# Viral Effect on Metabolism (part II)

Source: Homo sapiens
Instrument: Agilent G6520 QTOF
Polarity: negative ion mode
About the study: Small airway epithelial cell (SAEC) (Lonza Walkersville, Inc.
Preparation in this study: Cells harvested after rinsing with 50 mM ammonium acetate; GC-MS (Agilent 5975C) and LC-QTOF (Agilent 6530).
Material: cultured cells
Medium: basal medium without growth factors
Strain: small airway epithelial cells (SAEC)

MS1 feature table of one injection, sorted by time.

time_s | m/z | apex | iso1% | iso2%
781 | 329.958 | 2.0e3 | - | -
781 | 432.262 | 1.6e3 | - | -
781 | 395.930 | 1.5e3 | - | -
781 | 133.031 | 1.2e3 | - | -
782 | 301.066 | 2.3e3 | - | -
782 | 323.045 | 1.1e3 | - | -
782 | 345.020 | 1.0e3 | - | -
783 | 313.984 | 2.8e3 | - | -
783 | 225.989 | 1.6e3 | - | -
783 | 379.955 | 1.6e3 | - | -
783 | 380.099 | 1.2e3 | - | -
783 | 130.991 | 1.1e3 | - | -
783 | 266.001 | 1.1e3 | - | -
783 | 330.978 | 1.1e3 | - | -
783 | 305.939 | 1.1e3 | - | -
784 | 250.030 | 2.8e3 | - | -
784 | 167.021 | 1.9e3 | - | -
784 | 204.005 | 1.6e3 | - | -
785 | 528.079 | 3.4e3 | 19 | -
785 | 544.050 | 2.8e3 | 17 | -
785 | 399.037 | 2.5e3 | - | -
785 | 550.060 | 1.6e3 | - | -
785 | 228.047 | 1.4e3 | - | -
785 | 129.091 | 1.1e3 | - | -
785 | 522.069 | 1.1e3 | - | -
786 | 102.056 | 3.5e3 | - | -
786 | 566.033 | 1.9e3 | - | -
786 | 390.992 | 1.5e3 | - | -
786 | 506.095 | 1.3e3 | - | -
786 | 606.011 | 1.3e3 | - | -
786 | 369.008 | 1.1e3 | - | -
786 | 355.035 | 1.1e3 | - | -
787 | 415.010 | 1.7e3 | - | -
787 | 480.979 | 1.5e3 | - | -
787 | 465.008 | 1.4e3 | - | -
787 | 209.022 | 1.3e3 | - | -
787 | 366.059 | 1.1e3 | - | -
788 | 831.136 | 3.1e3 | 31 | -
788 | 222.036 | 1.5e3 | - | -
789 | 853.118 | 1.9e3 | 40 | -
789 | 390.988 | 1.3e3 | - | -
791 | 578.009 | 1.4e3 | - | -
791 | 605.997 | 1.0e3 | - | -
792 | 202.054 | 2.0e3 | - | -
792 | 724.072 | 1.1e3 | - | -
793 | 684.084 | 2.1e3 | 23 | -
793 | 174.955 | 1.2e3 | - | -
794 | 160.061 | 3.1e3 | - | -
794 | 488.281 | 1.5e3 | - | -
794 | 662.372 | 1.1e3 | - | -
794 | 516.300 | 1.0e3 | - | -
795 | 476.329 | 1.6e3 | - | -
795 | 180.996 | 1.3e3 | - | -
795 | 460.307 | 1.2e3 | - | -
795 | 755.456 | 9.9e2 | - | -
796 | 471.263 | 1.2e3 | - | -
797 | 182.043 | 1.4e3 | - | -
797 | 345.089 | 1.3e3 | - | -
797 | 263.105 | 1.1e3 | - | -
799 | 249.029 | 2.9e3 | - | -
800 | 417.266 | 1.5e3 | - | -
800 | 663.351 | 1.3e3 | - | -
800 | 450.312 | 1.1e3 | - | -
800 | 462.283 | 1.1e3 | - | -
801 | 588.953 | 1.7e3 | - | -
801 | 476.327 | 1.5e3 | - | -
801 | 365.232 | 1.3e3 | - | -
802 | 334.896 | 1.1e3 | - | -
803 | 480.968 | 1.7e3 | - | -
803 | 180.993 | 1.4e3 | - | -
803 | 339.031 | 1.2e3 | - | -
804 | 325.018 | 1.6e3 | - | -
805 | 417.271 | 1.4e3 | - | -
805 | 503.277 | 1.3e3 | - | -
807 | 209.069 | 1.8e3 | - | -
807 | 432.263 | 1.5e3 | - | -
807 | 495.270 | 1.2e3 | - | -
807 | 156.950 | 1.2e3 | - | -
807 | 603.347 | 1.1e3 | - | -
807 | 416.840 | 1.0e3 | - | -
808 | 445.278 | 9.9e2 | - | -
809 | 228.931 | 3.2e3 | - | -
809 | 294.903 | 3.1e3 | - | -
809 | 538.957 | 2.0e3 | - | -
809 | 350.867 | 1.5e3 | - | -
810 | 310.878 | 3.0e3 | - | -
810 | 430.971 | 2.0e3 | - | -
810 | 275.104 | 1.4e3 | - | -
811 | 274.052 | 1.7e3 | - | -
811 | 205.052 | 1.7e3 | - | -
811 | 432.267 | 1.3e3 | - | -
812 | 472.253 | 1.2e3 | - | -
813 | 215.036 | 1.2e3 | - | -
813 | 503.274 | 1.1e3 | - | -
813 | 245.111 | 1.0e3 | - | -
814 | 435.287 | 2.2e3 | - | -
814 | 417.267 | 1.4e3 | - | -
814 | 174.957 | 1.3e3 | - | -
814 | 271.080 | 1.2e3 | - | -
815 | 244.905 | 2.9e3 | - | -
815 | 475.299 | 1.5e3 | - | -
815 | 168.035 | 1.5e3 | - | -
815 | 450.308 | 1.1e3 | - | -
815 | 297.203 | 1.0e3 | - | -
815 | 444.244 | 9.9e2 | - | -
816 | 220.065 | 1.7e3 | - | -
816 | 475.291 | 1.4e3 | - | -
816 | 339.028 | 1.3e3 | - | -
816 | 418.253 | 1.2e3 | - | -
816 | 474.272 | 1.2e3 | - | -
817 | 326.851 | 1.5e3 | - | -
817 | 365.110 | 1.0e3 | - | -
818 | 174.059 | 2.2e3 | - | -
818 | 291.101 | 1.6e3 | - | -
818 | 497.275 | 1.3e3 | - | -
818 | 182.057 | 1.1e3 | - | -
818 | 621.354 | 1.1e3 | 60 | -
819 | 388.134 | 1.0e3 | - | -
820 | 230.991 | 1.2e3 | - | -
820 | 96.970 | 1.1e3 | - | -
820 | 155.946 | 1.0e3 | - | -
821 | 489.285 | 2.2e3 | - | -
821 | 365.237 | 1.5e3 | - | -
821 | 334.145 | 1.3e3 | - | -
821 | 488.960 | 1.3e3 | - | -
822 | 206.914 | 1.4e3 | - | -
822 | 474.273 | 1.0e3 | - | -
823 | 463.292 | 1.7e3 | - | -
823 | 391.246 | 1.5e3 | - | -
823 | 117.000 | 1.1e3 | - | -
824 | 337.232 | 1.0e3 | - | -
825 | 174.958 | 1.1e3 | - | -
825 | 271.077 | 1.1e3 | - | -
826 | 583.350 | 1.1e3 | - | -
827 | 599.376 | 1.6e3 | - | -
827 | 463.283 | 1.6e3 | - | -
827 | 529.280 | 1.2e3 | - | -
828 | 609.353 | 1.6e3 | - | -
828 | 339.031 | 1.3e3 | - | -
829 | 471.265 | 1.4e3 | - | -
829 | 364.238 | 1.3e3 | - | -
829 | 351.094 | 1.2e3 | - | -
829 | 592.330 | 9.9e2 | - | -
830 | 591.334 | 1.7e3 | - | -
830 | 261.127 | 1.3e3 | - | -
830 | 195.037 | 9.9e2 | - | -
831 | 130.994 | 1.3e3 | - | -
831 | 180.953 | 1.0e3 | - | -
831 | 462.276 | 9.9e2 | - | -
832 | 475.298 | 1.6e3 | - | -
834 | 132.996 | 1.6e3 | - | -
834 | 497.275 | 1.3e3 | - | -
834 | 430.246 | 1.1e3 | - | -
834 | 263.104 | 9.9e2 | - | -
835 | 291.103 | 1.6e3 | - | -
835 | 503.282 | 1.3e3 | - | -
835 | 345.089 | 1.2e3 | - | -
835 | 490.294 | 1.1e3 | - | -
836 | 419.251 | 1.0e3 | - | -
836 | 206.914 | 9.9e2 | - | -
837 | 461.287 | 2.3e3 | - | -
837 | 445.284 | 1.1e3 | - | -
837 | 174.956 | 1.1e3 | - | -
837 | 392.241 | 1.0e3 | - | -
838 | 448.268 | 1.7e3 | - | -
838 | 516.294 | 1.0e3 | - | -
838 | 444.248 | 1.0e3 | - | -
839 | 499.285 | 1.2e3 | - | -
839 | 297.103 | 1.2e3 | - | -
840 | 503.276 | 1.4e3 | - | -
840 | 263.040 | 1.2e3 | - | -
840 | 446.248 | 1.1e3 | - | -
840 | 511.272 | 1.1e3 | - | -
840 | 469.253 | 1.1e3 | - | -
840 | 156.949 | 1.0e3 | - | -
840 | 462.285 | 1.0e3 | - | -
842 | 296.086 | 3.2e3 | - | -
842 | 202.054 | 2.6e3 | - | -
843 | 318.145 | 1.2e3 | - | -
843 | 261.128 | 1.0e3 | - | -
843 | 531.286 | 9.9e2 | - | -
844 | 365.227 | 1.5e3 | - | -
844 | 260.880 | 1.4e3 | - | -
844 | 530.301 | 1.0e3 | - | -
845 | 262.077 | 1.3e3 | - | -
845 | 60.994 | 1.2e3 | - | -
846 | 497.276 | 1.3e3 | - | -
846 | 145.058 | 9.9e2 | - | -
847 | 275.109 | 2.2e3 | - | -
847 | 304.170 | 1.7e3 | - | -
847 | 450.312 | 1.3e3 | - | -
847 | 471.260 | 1.2e3 | - | -
847 | 404.231 | 1.1e3 | - | -
847 | 345.090 | 1.1e3 | - | -
848 | 334.141 | 1.2e3 | - | -
850 | 205.053 | 1.4e3 | - | -
851 | 515.294 | 2.0e3 | - | -
851 | 257.046 | 1.2e3 | - | -
851 | 156.949 | 9.9e2 | - | -
852 | 249.029 | 3.1e3 | - | -
